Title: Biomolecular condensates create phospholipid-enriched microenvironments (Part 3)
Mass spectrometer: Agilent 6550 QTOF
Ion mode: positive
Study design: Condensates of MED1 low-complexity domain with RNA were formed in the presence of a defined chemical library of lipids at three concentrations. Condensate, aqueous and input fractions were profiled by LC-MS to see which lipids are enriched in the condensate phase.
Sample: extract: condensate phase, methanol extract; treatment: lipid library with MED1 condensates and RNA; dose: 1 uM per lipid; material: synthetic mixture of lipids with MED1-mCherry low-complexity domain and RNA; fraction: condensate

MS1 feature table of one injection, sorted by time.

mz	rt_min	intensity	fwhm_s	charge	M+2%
215.164	18.00	2.4e3	22	-	-
370.171	18.00	2.0e3	11	-	-
387.286	18.00	1.8e3	13	-	-
338.065	18.02	2.4e4	117	-	-
235.132	18.02	6.2e3	56	-	-
382.169	18.02	4.0e3	75	-	-
259.165	18.02	3.1e3	36	-	-
202.991	18.02	3.0e3	47	-	-
318.180	18.02	2.8e3	12	-	-
345.238	18.02	2.5e3	45	-	-
290.145	18.02	2.4e3	36	-	-
451.318	18.02	2.2e3	11	-	-
401.210	18.02	2.1e3	21	-	-
354.284	18.02	2.0e3	8	-	-
270.002	18.04	1.4e4	52	-	-
501.006	18.04	6.1e3	62	-	-
356.153	18.04	4.1e3	72	-	-
289.106	18.04	3.5e3	81	-	-
286.209	18.04	3.4e3	35	-	-
271.198	18.04	3.2e3	18	-	-
292.960	18.04	3.1e3	51	-	-
385.133	18.04	2.9e3	28	-	-
366.096	18.04	2.6e3	75	-	-
343.295	18.04	2.5e3	8	-	-
353.082	18.04	2.4e3	13	-	-
289.213	18.04	2.1e3	9	-	-
292.231	18.04	1.9e3	5	-	-
295.261	18.04	1.8e3	8	-	-
226.988	18.05	1.8e4	57	-	-
76.997	18.05	1.3e4	87	-	-
128.953	18.05	8.3e3	56	-	-
479.024	18.05	6.7e3	54	-	-
437.153	18.05	6.2e3	64	-	-
203.143	18.05	2.8e3	37	-	-
469.078	18.05	2.4e3	40	-	-
762.045	18.05	2.1e3	40	-	-
400.253	18.05	2.0e3	13	-	-
485.011	18.07	5.5e3	48	-	-
271.003	18.07	4.8e3	34	-	-
343.257	18.07	3.6e3	32	-	-
